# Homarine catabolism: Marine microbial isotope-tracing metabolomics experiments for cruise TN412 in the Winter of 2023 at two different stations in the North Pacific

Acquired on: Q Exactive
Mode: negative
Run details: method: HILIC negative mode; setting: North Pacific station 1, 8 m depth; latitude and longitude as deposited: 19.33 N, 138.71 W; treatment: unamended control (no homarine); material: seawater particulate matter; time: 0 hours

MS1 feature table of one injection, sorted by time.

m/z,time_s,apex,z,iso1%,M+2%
260.874,960,7.7e4,-,-,-
93.017,960,2.7e4,-,-,-
238.891,962,1.5e5,-,-,-
129.091,962,9.6e4,-,-,-
165.040,962,2.5e4,-,-,-
91.029,963,1.5e5,-,-,-
410.862,963,4.4e4,-,-,-
214.080,964,2.0e5,-,-,-
134.894,964,1.2e5,-,-,-
192.910,964,9.4e4,-,-,-
254.857,964,5.3e4,-,-,-
205.035,964,3.4e4,-,-,-
211.277,966,4.3e4,-,-,-
318.827,967,6.2e4,-,-,-
320.828,967,5.8e4,-,-,-
134.915,967,4.5e4,-,-,-
99.044,967,3.9e4,-,-,-
212.017,968,5.3e4,-,-,-
71.013,968,5.1e4,-,-,-
95.951,968,4.5e4,-,-,-
148.025,968,3.8e4,-,-,-
82.960,968,3.7e4,-,-,-
109.040,969,2.2e5,-,-,-
107.035,969,2.1e5,-,-,-
65.013,969,1.5e5,-,-,-
152.917,969,1.2e5,-,-,-
61.027,969,7.3e4,-,-,-
146.024,969,3.4e4,-,-,-
131.034,969,3.4e4,-,-,-
149.008,969,3.2e4,-,-,-
136.939,970,6.1e4,-,-,-
284.268,970,5.3e4,-,-,-
314.829,970,4.9e4,-,-,-
111.008,970,3.2e4,-,-,-
99.925,970,2.9e4,-,-,-
135.970,970,2.8e4,-,-,-
238.878,970,2.3e4,-,-,-
156.939,971,1.5e5,-,-,-
165.040,973,2.8e4,-,-,-
158.934,974,2.2e5,-,-,-
78.918,975,5.4e4,-,-,-
103.998,975,3.5e4,-,-,-
112.998,977,3.1e4,-,-,-
103.039,977,2.4e4,-,-,-
386.034,978,8.6e4,-,-,-
239.871,978,4.3e4,-,-,-
140.965,978,3.2e4,-,-,-
109.040,979,2.1e5,-,-,-
107.035,979,2.0e5,-,-,-
132.056,979,1.4e5,-,-,-
68.013,979,1.1e5,-,-,-
92.024,979,8.8e4,-,-,-
136.051,979,6.9e4,-,-,-
236.870,979,5.1e4,-,-,-
156.894,979,4.4e4,-,-,-
159.893,980,4.7e4,-,-,-
135.970,980,2.9e4,-,-,-
115.003,980,2.3e4,-,-,-
238.870,981,1.1e5,-,-,-
240.871,981,1.1e5,-,-,-
234.872,981,1.0e5,-,-,-
237.871,981,8.5e4,-,-,-
162.893,981,6.3e4,-,-,-
242.873,981,5.2e4,-,-,-
300.866,981,4.8e4,-,-,-
102.055,981,3.6e4,-,-,-
169.098,981,3.4e4,-,-,-
158.892,981,2.9e4,-,-,-
82.040,981,2.9e4,-,-,-
184.937,982,4.5e4,-,-,-
123.055,982,3.8e4,-,-,-
226.920,982,3.3e4,-,-,-
148.025,982,2.6e4,-,-,-
109.941,983,4.5e4,-,-,-
149.008,983,3.3e4,-,-,-
164.895,983,3.3e4,-,-,-
224.906,984,8.9e4,-,-,-
61.005,984,5.1e4,-,-,-
160.892,984,4.0e4,-,-,-
283.629,984,3.9e4,-,-,-
314.887,984,3.8e4,-,-,-
87.019,984,3.5e4,-,-,-
406.903,985,4.2e4,-,-,-
176.932,986,4.0e4,-,-,-
133.013,987,5.2e4,-,-,-
100.985,988,1.2e5,-,-,-
352.887,988,5.0e4,-,-,-
96.976,988,3.9e4,-,-,-
72.008,988,3.8e4,-,-,-
148.051,988,5.2e4,-,-,-
124.072,988,2.5e4,-,-,-
83.024,989,2.0e5,-,-,-
74.024,989,5.3e4,-,-,-
312.894,990,7.3e4,-,-,-
61.027,990,7.0e4,-,-,-
74.993,990,6.8e4,-,-,-
234.917,990,6.4e4,-,-,-
105.045,990,4.8e4,-,-,-
95.024,990,3.7e4,-,-,-
121.051,990,3.7e4,-,-,-
